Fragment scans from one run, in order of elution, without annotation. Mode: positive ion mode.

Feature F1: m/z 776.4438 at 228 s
[126.090, 4%]|[180.101, 100%]|[181.106, 10%]|[305.186, 6%]|[353.191, 4%]|[359.194, 18%]|[360.205, 12%]|[484.282, 59%]|
[485.284, 25%]|[774.448, 4%]

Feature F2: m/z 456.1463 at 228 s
[206.084, 3%]|[213.160, 3%]|[235.082, 3%]|[263.081, 100%]|[264.085, 14%]|[281.091, 25%]|[282.097, 4%]|[291.077, 6%]|
[309.087, 24%]|[310.089, 5%]

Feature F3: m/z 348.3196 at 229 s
[91.052, 31%]|[92.052, 6%]|[119.087, 9%]|[120.081, 6%]|[127.079, 6%]|[175.085, 18%]|[221.089, 10%]|[256.263, 100%]|
[257.263, 23%]|[287.210, 11%]

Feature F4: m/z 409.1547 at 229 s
[94.060, 45%]|[107.085, 42%]|[109.102, 75%]|[162.140, 41%]|[199.147, 62%]|[267.113, 53%]|[271.219, 45%]|[289.111, 51%]|
[339.218, 71%]|[355.262, 100%]

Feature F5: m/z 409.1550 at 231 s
[121.063, 58%]|[123.088, 63%]|[136.075, 83%]|[161.125, 62%]|[171.112, 44%]|[185.131, 46%]|[213.164, 46%]|[271.227, 46%]|
[289.105, 100%]|[339.217, 92%]

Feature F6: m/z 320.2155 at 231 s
[123.044, 92%]|[124.046, 30%]|[169.103, 12%]|[180.100, 100%]|[181.108, 14%]|[190.998, 11%]|[206.048, 19%]|[210.185, 30%]|
[224.057, 32%]|[242.067, 37%]

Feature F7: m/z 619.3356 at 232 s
[202.083, 59%]|[315.167, 100%]|[316.172, 18%]|[327.167, 28%]|[393.971, 17%]|[455.988, 15%]|[475.993, 18%]|[477.990, 30%]|
[540.006, 82%]|[558.017, 25%]

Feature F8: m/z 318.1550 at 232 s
[120.081, 11%]|[121.086, 9%]|[138.091, 7%]|[180.101, 100%]|[181.106, 13%]|[206.049, 14%]|[224.059, 26%]|[225.067, 8%]|
[240.050, 9%]|[242.069, 73%]

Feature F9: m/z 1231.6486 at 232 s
[155.070, 3%]|[349.142, 4%]|[367.151, 7%]|[456.217, 13%]|[510.228, 46%]|[511.229, 13%]|[633.291, 4%]|[635.312, 100%]|
[636.315, 39%]|[637.315, 7%]

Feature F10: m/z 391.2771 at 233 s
[133.100, 18%]|[147.116, 27%]|[159.116, 21%]|[199.147, 20%]|[201.163, 28%]|[213.162, 17%]|[215.179, 100%]|[309.257, 27%]|
[327.268, 40%]|[355.263, 22%]

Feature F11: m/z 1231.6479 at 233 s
[155.069, 7%]|[349.142, 6%]|[367.155, 11%]|[456.218, 13%]|[457.218, 6%]|[510.227, 47%]|[511.227, 11%]|[635.310, 100%]|
[636.313, 40%]|[637.316, 7%]

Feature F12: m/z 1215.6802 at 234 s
[155.071, 7%]|[202.084, 9%]|[315.168, 48%]|[316.172, 11%]|[327.169, 19%]|[619.347, 100%]|[620.351, 35%]|[621.349, 6%]|
[637.349, 7%]|[638.345, 4%]

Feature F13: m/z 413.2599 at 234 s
[95.085, 76%]|[107.084, 65%]|[149.093, 53%]|[149.133, 62%]|[159.118, 67%]|[161.134, 81%]|[173.131, 67%]|[201.161, 84%]|
[227.180, 100%]|[339.265, 53%]

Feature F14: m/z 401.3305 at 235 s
[133.099, 56%]|[147.115, 70%]|[149.129, 48%]|[159.116, 100%]|[161.133, 74%]|[187.146, 57%]|[255.213, 75%]|[356.305, 41%]|
[399.340, 56%]|[401.330, 48%]

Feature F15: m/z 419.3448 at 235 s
[109.099, 19%]|[130.063, 28%]|[135.116, 32%]|[145.100, 19%]|[147.117, 30%]|[161.130, 34%]|[255.213, 28%]|[263.081, 100%]|
[281.089, 26%]|[309.087, 19%]

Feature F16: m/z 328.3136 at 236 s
[97.103, 14%]|[105.072, 16%]|[123.040, 21%]|[157.059, 20%]|[175.038, 77%]|[185.058, 28%]|[186.065, 16%]|[186.220, 100%]|
[188.162, 75%]|[189.164, 27%]

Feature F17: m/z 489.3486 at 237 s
[159.117, 20%]|[175.146, 23%]|[177.162, 22%]|[187.147, 37%]|[189.163, 62%]|[201.163, 63%]|[205.158, 100%]|[219.175, 38%]|
[407.330, 43%]|[425.341, 20%]

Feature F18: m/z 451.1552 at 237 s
[86.059, 28%]|[176.033, 43%]|[208.060, 50%]|[260.049, 53%]|[270.030, 28%]|[288.042, 100%]|[316.074, 34%]|[334.084, 66%]|
[336.083, 20%]|[419.139, 32%]

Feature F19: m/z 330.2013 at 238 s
[105.069, 13%]|[123.044, 83%]|[157.064, 17%]|[175.038, 46%]|[185.060, 17%]|[186.221, 14%]|[188.165, 20%]|[203.108, 14%]|
[243.068, 21%]|[328.319, 100%]

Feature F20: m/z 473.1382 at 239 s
[107.086, 51%]|[133.101, 60%]|[145.100, 59%]|[149.096, 48%]|[161.132, 52%]|[175.149, 49%]|[187.149, 70%]|[201.164, 56%]|
[205.159, 100%]|[361.137, 57%]

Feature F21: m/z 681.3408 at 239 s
[162.115, 2%]|[243.089, 22%]|[244.090, 5%]|[303.196, 4%]|[377.104, 2%]|[377.148, 11%]|[378.154, 100%]|[379.157, 15%]|
[563.261, 3%]|[564.265, 2%]

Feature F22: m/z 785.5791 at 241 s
[327.268, 27%]|[337.249, 14%]|[339.268, 19%]|[355.263, 43%]|[356.294, 40%]|[357.281, 100%]|[358.283, 29%]|[373.275, 59%]|
[374.278, 25%]|[391.281, 21%]

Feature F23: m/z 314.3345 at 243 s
[105.035, 5%]|[156.173, 17%]|[174.183, 44%]|[175.192, 7%]|[186.190, 6%]|[186.221, 100%]|[208.094, 6%]|[213.072, 6%]|
[240.065, 6%]|[268.207, 7%]

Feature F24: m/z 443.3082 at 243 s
[123.039, 12%]|[145.099, 15%]|[149.092, 11%]|[151.073, 56%]|[161.139, 11%]|[189.132, 9%]|[191.082, 10%]|[215.180, 14%]|
[441.280, 10%]|[443.312, 100%]

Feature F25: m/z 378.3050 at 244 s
[95.060, 14%]|[137.061, 4%]|[240.268, 4%]|[305.296, 100%]|[306.300, 19%]|[317.299, 4%]|[332.303, 42%]|[333.307, 9%]|
[334.318, 13%]|[378.310, 21%]

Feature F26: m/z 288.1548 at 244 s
[108.078, 3%]|[135.043, 100%]|[136.048, 3%]|[138.091, 44%]|[139.096, 5%]|[159.029, 3%]|[161.061, 5%]|[175.073, 3%]|
[185.126, 4%]|[246.216, 3%]

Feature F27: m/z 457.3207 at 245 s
[107.086, 44%]|[133.097, 27%]|[137.089, 25%]|[149.096, 100%]|[165.094, 56%]|[173.097, 23%]|[177.163, 25%]|[187.147, 23%]|
[203.178, 27%]|[455.317, 38%]

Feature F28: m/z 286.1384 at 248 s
[115.053, 20%]|[135.043, 25%]|[143.048, 22%]|[151.098, 2%]|[159.044, 5%]|[171.044, 21%]|[172.047, 3%]|[173.059, 8%]|
[201.054, 100%]|[202.057, 13%]

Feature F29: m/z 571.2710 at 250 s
[135.042, 8%]|[136.112, 4%]|[171.042, 2%]|[173.059, 3%]|[201.055, 44%]|[202.059, 7%]|[215.069, 2%]|[286.144, 100%]|
[287.148, 14%]

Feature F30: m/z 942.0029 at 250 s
[203.142, 14%]|[228.135, 15%]|[260.159, 17%]|[290.082, 46%]|[387.132, 77%]|[388.136, 16%]|[472.220, 40%]|[500.215, 100%]|
[501.219, 20%]|[613.303, 45%]

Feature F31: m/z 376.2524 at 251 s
[121.100, 44%]|[147.117, 55%]|[201.163, 45%]|[209.127, 94%]|[218.129, 47%]|[275.176, 44%]|[292.201, 100%]|[293.188, 70%]|
[302.185, 97%]|[357.279, 50%]

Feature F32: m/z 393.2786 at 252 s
[209.128, 13%]|[218.130, 4%]|[222.110, 4%]|[275.173, 5%]|[292.200, 14%]|[293.189, 8%]|[302.188, 22%]|[355.266, 4%]|
[376.258, 100%]|[377.261, 23%]

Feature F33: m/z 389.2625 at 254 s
[145.100, 33%]|[147.116, 25%]|[159.116, 31%]|[215.146, 24%]|[215.179, 96%]|[229.155, 21%]|[325.252, 100%]|[326.257, 28%]|
[335.240, 24%]|[353.246, 24%]

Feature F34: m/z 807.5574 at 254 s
[180.105, 4%]|[411.247, 13%]|[412.253, 19%]|[413.263, 5%]|[415.223, 5%]|[415.281, 100%]|[416.286, 29%]|[416.355, 5%]|
[417.281, 4%]|[805.499, 3%]

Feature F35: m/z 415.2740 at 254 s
[105.068, 38%]|[135.115, 62%]|[147.114, 64%]|[149.134, 39%]|[159.117, 37%]|[161.131, 46%]|[255.210, 100%]|[273.220, 45%]|
[357.283, 53%]|[398.341, 50%]

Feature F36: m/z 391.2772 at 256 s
[145.100, 55%]|[149.132, 19%]|[199.147, 29%]|[201.163, 20%]|[213.163, 21%]|[215.179, 24%]|[309.257, 100%]|[310.262, 21%]|
[337.252, 22%]|[355.263, 47%]

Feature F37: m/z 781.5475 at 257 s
[309.257, 63%]|[310.260, 15%]|[337.252, 22%]|[338.255, 5%]|[355.262, 95%]|[356.266, 24%]|[373.273, 100%]|[374.277, 27%]|
[391.283, 33%]|[392.288, 9%]

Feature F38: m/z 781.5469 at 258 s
[309.257, 68%]|[310.261, 17%]|[337.252, 24%]|[338.255, 6%]|[355.263, 100%]|[356.266, 25%]|[373.273, 97%]|[374.276, 26%]|
[391.283, 30%]|[392.289, 7%]

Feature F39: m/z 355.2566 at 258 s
[107.085, 25%]|[145.100, 95%]|[149.132, 47%]|[159.116, 24%]|[185.132, 19%]|[199.145, 26%]|[213.164, 25%]|[227.177, 16%]|
[309.257, 100%]|[310.261, 24%]

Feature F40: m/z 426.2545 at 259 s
[111.081, 5%]|[123.116, 6%]|[149.094, 15%]|[211.204, 6%]|[229.214, 12%]|[230.217, 7%]|[254.246, 10%]|[255.206, 6%]|
[285.241, 100%]|[286.244, 32%]

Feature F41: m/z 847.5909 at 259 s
[309.256, 6%]|[355.267, 5%]|[373.268, 4%]|[413.265, 100%]|[414.271, 35%]|[455.312, 7%]|[457.264, 3%]|[457.328, 43%]|
[458.329, 8%]|[459.339, 9%]

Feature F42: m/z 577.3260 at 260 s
[255.150, 19%]|[257.169, 15%]|[348.207, 23%]|[362.224, 40%]|[377.247, 24%]|[420.228, 100%]|[421.232, 98%]|[422.240, 38%]|
[545.313, 36%]|[546.314, 19%]

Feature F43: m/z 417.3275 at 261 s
[109.101, 50%]|[119.083, 60%]|[145.100, 48%]|[147.115, 53%]|[161.133, 54%]|[173.132, 49%]|[199.145, 51%]|[215.179, 53%]|
[255.210, 53%]|[381.315, 100%]

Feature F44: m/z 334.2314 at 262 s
[86.094, 48%]|[87.101, 4%]|[107.049, 4%]|[112.075, 20%]|[123.043, 100%]|[124.044, 4%]|[149.058, 8%]|[154.122, 6%]|
[224.202, 11%]|[225.210, 4%]

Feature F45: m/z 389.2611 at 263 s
[145.100, 51%]|[147.116, 100%]|[159.116, 26%]|[161.133, 25%]|[199.147, 46%]|[211.148, 25%]|[213.164, 49%]|[307.241, 29%]|
[325.252, 90%]|[353.247, 28%]

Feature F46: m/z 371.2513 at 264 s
[145.101, 67%]|[147.115, 100%]|[159.117, 32%]|[161.132, 32%]|[183.116, 25%]|[197.130, 31%]|[199.147, 65%]|[211.146, 34%]|
[307.240, 27%]|[325.254, 51%]

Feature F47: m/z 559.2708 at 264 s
[112.075, 64%]|[192.102, 44%]|[201.054, 41%]|[298.142, 69%]|[326.136, 66%]|[361.104, 37%]|[446.193, 34%]|[474.192, 100%]|
[475.197, 44%]|[500.376, 60%]

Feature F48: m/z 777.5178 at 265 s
[129.097, 10%]|[155.071, 23%]|[325.248, 30%]|[326.246, 10%]|[353.247, 19%]|[355.265, 12%]|[371.257, 100%]|[372.267, 16%]|
[373.278, 11%]|[437.189, 12%]

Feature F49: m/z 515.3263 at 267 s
[147.115, 69%]|[149.014, 43%]|[180.141, 42%]|[189.164, 43%]|[225.016, 42%]|[463.244, 46%]|[465.247, 45%]|[498.328, 100%]|
[513.320, 52%]|[513.354, 75%]

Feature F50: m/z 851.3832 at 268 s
[254.250, 3%]|[285.242, 27%]|[286.245, 4%]|[365.210, 3%]|[408.243, 3%]|[426.261, 15%]|[427.265, 4%]|[437.193, 100%]|
[438.197, 28%]|[439.198, 5%]

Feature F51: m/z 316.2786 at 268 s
[128.060, 6%]|[189.089, 5%]|[202.098, 5%]|[203.106, 7%]|[221.119, 11%]|[229.126, 8%]|[256.263, 100%]|[257.264, 24%]|
[270.278, 8%]|[314.340, 5%]

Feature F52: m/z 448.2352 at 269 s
[120.966, 7%]|[195.003, 18%]|[285.243, 68%]|[286.248, 11%]|[325.231, 10%]|[387.194, 16%]|[405.202, 100%]|[406.209, 10%]|
[421.170, 10%]|[439.171, 10%]

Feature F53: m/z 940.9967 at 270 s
[155.072, 14%]|[187.108, 100%]|[219.093, 6%]|[285.248, 11%]|[298.132, 8%]|[316.148, 6%]|[457.319, 7%]|[499.277, 8%]|
[503.366, 20%]|[504.372, 14%]

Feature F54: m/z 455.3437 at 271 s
[119.085, 20%]|[135.115, 16%]|[147.114, 18%]|[155.009, 25%]|[161.131, 17%]|[189.164, 19%]|[191.180, 32%]|[201.164, 35%]|
[203.179, 34%]|[285.243, 100%]

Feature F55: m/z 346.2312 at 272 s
[91.052, 6%]|[123.043, 100%]|[124.044, 5%]|[131.046, 8%]|[149.058, 15%]|[163.073, 15%]|[175.073, 10%]|[189.088, 7%]|
[203.110, 6%]|[346.236, 46%]

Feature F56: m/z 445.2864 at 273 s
[145.099, 27%]|[173.096, 27%]|[181.122, 28%]|[227.145, 38%]|[265.157, 38%]|[283.168, 26%]|[301.182, 28%]|[331.226, 39%]|
[409.272, 61%]|[427.284, 100%]

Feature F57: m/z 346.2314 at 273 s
[107.048, 9%]|[123.043, 100%]|[124.048, 14%]|[131.048, 9%]|[137.058, 6%]|[145.062, 8%]|[149.058, 12%]|[163.076, 6%]|
[175.074, 10%]|[346.235, 28%]

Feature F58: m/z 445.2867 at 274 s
[165.126, 26%]|[173.096, 28%]|[227.142, 31%]|[265.159, 26%]|[283.170, 27%]|[301.180, 25%]|[331.224, 31%]|[409.273, 55%]|
[427.283, 100%]|[428.288, 30%]

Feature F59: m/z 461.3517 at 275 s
[107.084, 4%]|[135.117, 4%]|[137.096, 6%]|[149.097, 7%]|[165.090, 100%]|[166.095, 17%]|[175.113, 5%]|[175.151, 4%]|
[177.165, 10%]|[219.174, 4%]

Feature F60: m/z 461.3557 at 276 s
[107.083, 4%]|[137.092, 4%]|[147.115, 9%]|[149.092, 14%]|[149.135, 4%]|[150.093, 5%]|[165.089, 100%]|[166.094, 13%]|
[175.105, 4%]|[396.314, 4%]

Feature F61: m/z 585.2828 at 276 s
[112.074, 27%]|[169.066, 37%]|[187.073, 31%]|[201.052, 49%]|[215.070, 100%]|[216.074, 45%]|[286.145, 98%]|[300.158, 66%]|
[301.157, 21%]|[558.016, 39%]

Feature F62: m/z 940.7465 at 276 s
[129.101, 11%]|[181.094, 4%]|[187.107, 100%]|[188.111, 11%]|[209.092, 10%]|[242.183, 5%]|[298.140, 9%]|[316.151, 6%]|
[499.282, 5%]|[720.360, 4%]

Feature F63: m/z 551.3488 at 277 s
[124.075, 7%]|[136.111, 58%]|[137.114, 5%]|[180.101, 100%]|[181.105, 10%]|[259.180, 33%]|[260.183, 7%]|[301.192, 9%]|
[426.272, 13%]|[427.278, 4%]

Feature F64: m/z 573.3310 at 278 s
[146.056, 13%]|[148.071, 15%]|[202.084, 100%]|[203.086, 16%]|[281.162, 15%]|[315.166, 99%]|[316.172, 16%]|[327.167, 39%]|
[328.167, 9%]|[551.291, 10%]

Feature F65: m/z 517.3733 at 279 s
[137.040, 7%]|[252.266, 12%]|[264.268, 32%]|[265.278, 10%]|[431.241, 7%]|[487.375, 100%]|[488.383, 32%]|[489.377, 8%]|
[514.375, 7%]|[515.369, 57%]

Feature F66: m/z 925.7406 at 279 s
[129.100, 23%]|[187.106, 100%]|[188.114, 18%]|[209.093, 8%]|[298.135, 21%]|[299.254, 11%]|[316.150, 10%]|[448.252, 12%]|
[499.296, 9%]|[922.005, 13%]

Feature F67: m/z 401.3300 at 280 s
[97.074, 15%]|[109.100, 16%]|[115.085, 100%]|[115.961, 20%]|[116.069, 69%]|[119.085, 15%]|[133.967, 24%]|[145.101, 18%]|
[159.118, 17%]|[365.309, 26%]

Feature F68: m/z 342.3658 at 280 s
[165.985, 8%]|[173.124, 10%]|[184.203, 55%]|[186.223, 100%]|[187.222, 9%]|[197.096, 8%]|[200.202, 25%]|[202.217, 75%]|
[203.220, 18%]|[240.229, 9%]

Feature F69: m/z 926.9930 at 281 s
[129.101, 17%]|[171.112, 15%]|[187.106, 100%]|[188.110, 14%]|[274.086, 20%]|[299.254, 22%]|[371.139, 41%]|[484.221, 38%]|
[583.283, 25%]|[584.290, 15%]

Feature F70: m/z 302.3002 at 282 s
[95.084, 21%]|[98.977, 21%]|[99.083, 20%]|[106.087, 40%]|[131.083, 20%]|[168.048, 21%]|[258.279, 40%]|[259.282, 20%]|
[284.293, 100%]|[285.299, 26%]

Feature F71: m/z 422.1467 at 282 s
[242.109, 8%]|[256.123, 7%]|[257.130, 4%]|[270.140, 100%]|[271.143, 18%]|[284.155, 21%]|[285.158, 5%]|[342.161, 10%]|
[343.166, 4%]|[344.177, 12%]

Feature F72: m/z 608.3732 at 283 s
[157.095, 6%]|[171.123, 29%]|[182.091, 12%]|[199.117, 22%]|[200.122, 6%]|[273.142, 42%]|[286.151, 100%]|[287.154, 11%]|
[335.126, 59%]|[336.131, 7%]

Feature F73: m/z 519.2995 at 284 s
[184.007, 9%]|[202.017, 20%]|[252.270, 30%]|[253.269, 14%]|[264.269, 100%]|[265.273, 14%]|[282.279, 11%]|[517.268, 8%]|
[517.307, 13%]|[517.354, 32%]

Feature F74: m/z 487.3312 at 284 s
[123.118, 81%]|[159.118, 65%]|[161.133, 87%]|[173.133, 61%]|[203.138, 64%]|[253.191, 100%]|[338.272, 63%]|[379.230, 66%]|
[435.322, 61%]|[485.318, 95%]

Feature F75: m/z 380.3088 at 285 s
[133.101, 5%]|[133.971, 7%]|[136.075, 7%]|[167.094, 30%]|[180.101, 9%]|[181.109, 11%]|[194.115, 10%]|[195.126, 5%]|
[318.281, 15%]|[380.314, 100%]

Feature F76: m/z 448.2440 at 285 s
[105.068, 14%]|[119.085, 11%]|[131.085, 12%]|[132.010, 100%]|[133.100, 10%]|[146.025, 10%]|[192.033, 12%]|[342.226, 12%]|
[388.232, 25%]|[402.247, 21%]

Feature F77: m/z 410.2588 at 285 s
[84.077, 5%]|[149.124, 5%]|[155.010, 5%]|[157.100, 5%]|[238.253, 100%]|[239.257, 24%]|[256.263, 27%]|[336.225, 7%]|
[339.216, 4%]|[410.257, 4%]

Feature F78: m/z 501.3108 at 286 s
[135.114, 24%]|[149.133, 25%]|[187.018, 21%]|[187.034, 24%]|[197.131, 20%]|[255.195, 24%]|[337.271, 100%]|[338.274, 22%]|
[351.246, 40%]|[499.309, 29%]

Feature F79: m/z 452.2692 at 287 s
[121.098, 6%]|[135.115, 6%]|[137.059, 7%]|[155.009, 6%]|[177.089, 14%]|[237.220, 6%]|[280.265, 23%]|[311.257, 100%]|
[312.259, 27%]|[357.281, 11%]

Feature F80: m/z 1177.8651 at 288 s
[339.268, 6%]|[357.278, 100%]|[358.282, 26%]|[359.285, 3%]|[375.289, 17%]|[376.293, 4%]|[767.582, 3%]|[785.593, 13%]|
[786.595, 6%]

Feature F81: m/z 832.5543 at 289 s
[216.063, 5%]|[268.264, 5%]|[299.258, 100%]|[300.261, 18%]|[379.225, 8%]|[422.267, 20%]|[423.271, 5%]|[440.277, 59%]|
[441.281, 14%]|[442.284, 2%]

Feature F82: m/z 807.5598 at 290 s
[357.279, 7%]|[358.281, 2%]|[413.265, 7%]|[415.281, 100%]|[416.285, 26%]|[417.289, 4%]|[433.291, 11%]|[434.294, 2%]

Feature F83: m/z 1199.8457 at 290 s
[413.267, 4%]|[415.281, 100%]|[416.285, 25%]|[417.289, 3%]|[433.292, 10%]|[434.296, 3%]|[807.575, 9%]|[808.580, 4%]

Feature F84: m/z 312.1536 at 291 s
[131.047, 13%]|[141.069, 73%]|[142.072, 8%]|[169.064, 100%]|[170.068, 10%]|[197.059, 32%]|[198.063, 6%]|[199.074, 24%]|
[227.070, 38%]|[228.073, 6%]

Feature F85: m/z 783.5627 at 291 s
[319.240, 4%]|[337.252, 26%]|[338.256, 8%]|[339.268, 10%]|[355.263, 76%]|[356.266, 21%]|[357.278, 100%]|[358.282, 24%]|
[373.274, 38%]|[374.277, 11%]

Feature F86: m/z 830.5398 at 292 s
[155.010, 7%]|[216.062, 5%]|[229.048, 4%]|[268.263, 7%]|[299.257, 100%]|[300.260, 18%]|[379.225, 9%]|[422.266, 20%]|
[440.276, 58%]|[441.277, 13%]

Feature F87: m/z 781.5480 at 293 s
[319.241, 5%]|[337.252, 38%]|[338.257, 10%]|[339.265, 8%]|[355.263, 100%]|[356.266, 23%]|[357.277, 74%]|[358.281, 15%]|
[373.273, 45%]|[374.277, 10%]

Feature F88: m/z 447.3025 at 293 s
[133.100, 39%]|[159.116, 34%]|[173.132, 39%]|[187.148, 51%]|[279.211, 44%]|[297.220, 56%]|[315.232, 100%]|[411.290, 83%]|
[429.299, 84%]|[430.304, 33%]

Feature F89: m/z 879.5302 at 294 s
[155.009, 6%]|[216.060, 7%]|[268.263, 6%]|[299.257, 100%]|[300.262, 22%]|[379.221, 9%]|[422.266, 23%]|[440.278, 44%]|
[441.276, 12%]|[487.338, 9%]

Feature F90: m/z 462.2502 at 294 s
[120.966, 16%]|[149.095, 26%]|[165.090, 18%]|[176.994, 21%]|[194.999, 24%]|[299.258, 62%]|[401.211, 21%]|[419.215, 100%]|
[420.220, 31%]|[445.328, 26%]

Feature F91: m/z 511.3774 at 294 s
[137.107, 100%]|[138.111, 12%]|[162.111, 10%]|[229.160, 10%]|[321.259, 21%]|[339.266, 23%]|[457.359, 9%]|[475.368, 42%]|
[476.372, 20%]|[493.380, 18%]

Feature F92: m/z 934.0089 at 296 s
[171.113, 24%]|[187.107, 92%]|[274.086, 29%]|[343.142, 21%]|[371.139, 100%]|[372.140, 33%]|[456.226, 43%]|[484.225, 95%]|
[485.223, 31%]|[597.306, 70%]

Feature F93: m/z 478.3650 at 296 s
[104.105, 100%]|[105.106, 6%]|[132.101, 21%]|[149.097, 15%]|[165.090, 30%]|[166.092, 6%]|[175.107, 6%]|[189.123, 9%]|
[191.109, 6%]|[205.123, 18%]

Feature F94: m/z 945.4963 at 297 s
[201.123, 100%]|[202.128, 17%]|[274.083, 25%]|[371.137, 67%]|[372.136, 22%]|[456.224, 18%]|[484.221, 99%]|[485.222, 27%]|
[597.311, 28%]|[877.511, 15%]

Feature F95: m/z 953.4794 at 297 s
[183.147, 10%]|[274.087, 17%]|[334.141, 100%]|[335.140, 12%]|[343.143, 10%]|[371.137, 21%]|[372.142, 9%]|[456.229, 8%]|
[484.225, 17%]|[485.224, 11%]

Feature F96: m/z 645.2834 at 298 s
[141.052, 6%]|[199.115, 4%]|[314.285, 5%]|[333.201, 11%]|[334.141, 100%]|[334.220, 4%]|[335.144, 24%]|[335.211, 8%]|
[337.075, 5%]|[337.233, 14%]

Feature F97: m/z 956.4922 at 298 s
[274.086, 8%]|[299.253, 7%]|[334.141, 100%]|[335.142, 22%]|[371.141, 15%]|[440.274, 8%]|[462.258, 6%]|[484.230, 7%]|
[952.990, 15%]|[953.495, 11%]

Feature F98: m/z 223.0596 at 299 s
[169.034, 30%]|[171.036, 19%]|[190.999, 49%]|[191.995, 21%]|[194.999, 23%]|[196.974, 14%]|[207.029, 38%]|[209.010, 100%]|
[210.009, 46%]|[211.011, 15%]

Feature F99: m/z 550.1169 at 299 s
[136.112, 22%]|[154.940, 14%]|[180.101, 72%]|[190.963, 55%]|[228.976, 28%]|[246.994, 28%]|[417.176, 33%]|[435.181, 100%]|
[453.186, 37%]|[540.005, 23%]

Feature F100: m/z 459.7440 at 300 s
[177.165, 38%]|[190.963, 25%]|[195.003, 23%]|[228.979, 36%]|[299.257, 100%]|[308.942, 35%]|[401.207, 23%]|[419.216, 100%]|
[435.182, 59%]|[453.193, 22%]

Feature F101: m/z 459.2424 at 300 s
[120.965, 16%]|[165.090, 20%]|[177.166, 24%]|[195.002, 26%]|[228.981, 18%]|[299.258, 68%]|[308.944, 22%]|[419.217, 100%]|
[435.179, 35%]|[453.190, 17%]

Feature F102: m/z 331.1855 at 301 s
[173.059, 18%]|[191.105, 33%]|[197.096, 24%]|[215.106, 100%]|[216.109, 19%]|[225.126, 27%]|[229.121, 21%]|[243.137, 24%]|
[267.173, 28%]|[285.185, 50%]

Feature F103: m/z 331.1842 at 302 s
[173.059, 21%]|[191.106, 27%]|[197.096, 26%]|[215.106, 100%]|[216.110, 16%]|[225.127, 27%]|[229.123, 18%]|[243.137, 23%]|
[267.175, 34%]|[285.185, 43%]

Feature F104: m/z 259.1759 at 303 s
[122.094, 19%]|[134.093, 20%]|[136.110, 18%]|[188.108, 24%]|[200.095, 19%]|[215.118, 100%]|[216.124, 18%]|[229.133, 24%]|
[230.140, 54%]|[243.149, 17%]

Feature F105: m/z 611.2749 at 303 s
[189.089, 13%]|[227.074, 10%]|[301.154, 13%]|[328.156, 10%]|[449.204, 10%]|[484.265, 100%]|[485.278, 24%]|[552.299, 13%]|
[609.330, 16%]|[609.360, 18%]

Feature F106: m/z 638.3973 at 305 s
[134.059, 100%]|[135.072, 6%]|[152.071, 69%]|[175.150, 7%]|[205.157, 9%]|[227.067, 7%]|[231.139, 13%]|[411.288, 8%]|
[469.334, 12%]|[621.387, 8%]

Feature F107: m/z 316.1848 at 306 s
[112.074, 12%]|[135.043, 100%]|[136.047, 13%]|[159.082, 4%]|[168.136, 7%]|[194.154, 8%]|[213.095, 6%]|[225.039, 4%]|
[231.106, 4%]|[316.189, 7%]

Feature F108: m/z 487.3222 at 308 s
[139.075, 27%]|[161.131, 31%]|[201.163, 35%]|[255.212, 84%]|[335.252, 29%]|[337.271, 75%]|[381.276, 25%]|[419.172, 45%]|
[484.305, 60%]|[485.324, 100%]

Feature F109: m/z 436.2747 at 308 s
[95.085, 10%]|[98.983, 5%]|[110.096, 4%]|[155.005, 6%]|[264.269, 100%]|[265.271, 19%]|[282.278, 40%]|[283.285, 6%]|
[362.245, 5%]|[418.267, 6%]

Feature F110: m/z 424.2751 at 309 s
[149.099, 3%]|[165.089, 6%]|[175.110, 4%]|[205.122, 4%]|[252.267, 100%]|[253.272, 16%]|[266.282, 4%]|[270.280, 12%]|
[271.286, 5%]|[322.311, 10%]

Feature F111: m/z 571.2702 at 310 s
[135.045, 6%]|[136.051, 3%]|[156.102, 3%]|[173.058, 5%]|[201.055, 100%]|[202.059, 17%]|[286.093, 3%]|[286.145, 87%]|
[287.150, 17%]|[473.201, 4%]

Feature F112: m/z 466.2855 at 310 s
[107.084, 7%]|[149.095, 7%]|[151.074, 63%]|[152.079, 10%]|[177.089, 14%]|[191.107, 27%]|[219.137, 8%]|[294.278, 7%]|
[325.272, 100%]|[326.278, 25%]

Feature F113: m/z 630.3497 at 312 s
[98.984, 24%]|[144.064, 14%]|[155.010, 100%]|[162.075, 84%]|[163.076, 11%]|[164.084, 10%]|[166.087, 14%]|[173.018, 28%]|
[229.047, 31%]|[469.292, 8%]

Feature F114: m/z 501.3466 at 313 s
[124.075, 3%]|[138.095, 4%]|[149.134, 3%]|[181.080, 3%]|[187.039, 4%]|[337.267, 10%]|[361.270, 3%]|[485.357, 4%]|
[499.340, 15%]|[501.354, 100%]

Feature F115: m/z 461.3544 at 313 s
[135.114, 12%]|[149.096, 11%]|[150.099, 15%]|[151.075, 11%]|[159.115, 8%]|[161.134, 13%]|[165.090, 100%]|[191.103, 8%]|
[203.102, 13%]|[459.342, 9%]

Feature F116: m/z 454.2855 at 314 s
[98.981, 46%]|[109.097, 12%]|[155.010, 100%]|[173.019, 12%]|[175.145, 15%]|[187.146, 17%]|[191.179, 14%]|[201.164, 18%]|
[313.273, 73%]|[314.280, 16%]

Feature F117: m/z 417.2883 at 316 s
[106.048, 47%]|[116.033, 33%]|[121.101, 11%]|[135.114, 11%]|[145.059, 100%]|[163.070, 12%]|[219.213, 11%]|[237.222, 61%]|
[238.226, 11%]|[266.246, 35%]

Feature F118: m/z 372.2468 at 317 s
[123.043, 100%]|[131.048, 27%]|[132.054, 13%]|[137.022, 34%]|[145.067, 13%]|[149.058, 30%]|[149.095, 17%]|[163.076, 12%]|
[175.073, 28%]|[187.073, 13%]

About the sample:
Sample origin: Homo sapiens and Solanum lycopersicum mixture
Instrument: maXis
Sample: serum percent: 0; extract: 70/30 methanol/water, SPE Oasis HLB; material: mixture of human serum (NIST SRM 1950), human fecal extracts and tomato seedling extract
Project: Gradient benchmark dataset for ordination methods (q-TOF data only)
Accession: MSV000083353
